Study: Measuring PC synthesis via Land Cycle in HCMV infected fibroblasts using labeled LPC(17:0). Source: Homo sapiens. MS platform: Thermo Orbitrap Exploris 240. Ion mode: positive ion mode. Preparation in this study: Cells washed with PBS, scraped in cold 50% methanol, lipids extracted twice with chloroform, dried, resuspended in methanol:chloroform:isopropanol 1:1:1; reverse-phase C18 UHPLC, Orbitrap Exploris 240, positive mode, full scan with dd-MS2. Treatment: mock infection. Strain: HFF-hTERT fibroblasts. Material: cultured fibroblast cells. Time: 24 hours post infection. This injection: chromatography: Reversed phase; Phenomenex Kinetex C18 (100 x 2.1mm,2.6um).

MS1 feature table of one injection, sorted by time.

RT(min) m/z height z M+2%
6.10 760.5490 2.4e5 1 -
6.10 523.2996 1.8e5 1 -
6.10 565.4346 1.8e5 - -
6.10 381.1674 1.8e5 - -
6.10 399.3375 1.7e5 - -
6.10 818.5899 1.3e5 1 -
6.10 425.4464 1.3e5 1 -
6.10 824.5445 1.1e5 1 -
6.10 878.7808 9.0e4 - -
6.10 756.5165 8.7e4 1 -
6.10 624.4199 8.7e4 1 -
6.10 836.5445 8.0e4 1 -
6.10 1157.7423 7.6e4 - -
6.10 296.2948 6.5e4 - -
6.11 790.5956 8.9e5 1 14
6.11 614.5354 4.5e5 - -
6.11 795.6270 3.2e5 1 -
6.11 425.3392 2.4e5 1 -
6.11 385.3468 2.0e5 1 -
6.11 632.4650 1.6e5 1 -
6.11 442.2282 1.1e5 - -
6.11 527.1878 1.0e5 - -
6.11 367.3359 8.9e4 - -
6.12 579.4022 2.0e5 1 -
6.12 752.5891 1.1e5 - -
6.12 631.4161 9.8e4 - -
6.12 405.2999 9.6e4 - -
6.12 829.4988 8.9e4 1 -
6.12 821.6387 7.0e4 - -
6.13 541.4464 1.5e5 1 -
6.13 901.6416 9.3e4 1 -
6.13 787.5677 7.9e4 - -
6.14 600.5197 5.9e5 1 10
6.14 1167.7354 4.6e5 1 -
6.14 931.7190 3.8e5 1 20
6.14 719.5698 3.1e5 1 -
6.14 705.4910 2.1e5 1 -
6.14 585.4838 1.7e5 1 -
6.14 969.7921 1.6e5 1 -
6.14 817.5474 1.5e5 1 -
6.14 714.5881 1.5e5 1 -
6.14 674.5046 1.3e5 1 -
6.14 799.5665 8.5e4 - -
6.14 640.5510 8.5e4 - -
6.14 590.4328 7.3e4 - -
6.14 471.2141 7.3e4 - -
6.14 497.3816 6.7e4 - -
6.14 953.7056 6.6e4 - -
6.14 1044.6443 6.4e4 - -
6.16 774.5645 8.7e5 1 -
6.16 1189.7176 3.0e5 1 -
6.16 425.3626 2.8e5 1 -
6.16 508.4722 2.7e5 1 -
6.16 764.5439 2.2e5 - -
6.16 485.3999 1.3e5 2 -
6.16 627.6035 1.0e5 - -
6.16 784.6298 9.8e4 - -
6.16 1022.6619 8.8e4 1 -
6.16 731.4881 6.6e4 - -
6.16 453.2247 6.3e4 - -
6.17 769.4989 2.9e5 1 19
6.17 661.5281 2.0e5 1 -
6.17 791.4809 1.3e5 1 -
6.17 548.4650 9.3e4 1 -
6.17 781.4989 7.3e4 - -
6.19 676.4914 6.5e5 1 13
6.19 371.1013 4.1e5 1 16
6.19 688.4916 1.2e5 1 -
6.19 747.5143 1.2e5 1 -
6.19 765.5473 1.0e5 - -
6.19 582.5457 7.9e4 - -
6.19 285.0097 7.4e4 - -
6.20 887.6932 3.2e5 1 14
6.20 355.0700 2.3e5 1 21
6.20 1027.8349 8.9e4 - -
6.20 514.4208 8.3e4 2 -
6.21 750.5647 2.4e5 - -
6.21 934.6400 1.1e5 1 30
6.21 552.4986 8.4e4 - -
6.21 1010.6624 7.0e4 - -
6.22 1227.7573 4.5e5 1 29
6.22 708.5627 1.0e5 1 -
6.22 326.3418 7.1e4 - -
6.23 1249.7390 5.4e5 1 25
6.23 1244.7843 1.5e5 1 -
6.23 711.5708 6.7e4 - -
6.24 441.2976 4.6e5 1 -
6.24 1169.7509 3.5e5 1 24
6.24 1191.7331 2.0e5 1 30
6.24 812.5559 1.7e5 1 87
6.24 850.2512 1.4e5 - -
6.24 638.5721 7.4e4 1 -
6.24 757.4988 7.3e4 1 -
6.24 710.6295 6.8e4 - -
6.24 882.5701 6.6e4 - -
6.24 592.4910 6.3e4 - -
6.25 838.5594 7.0e5 1 -
6.25 664.4915 4.8e5 1 10
6.25 599.4283 3.6e5 1 -
6.25 521.4394 3.6e5 - -
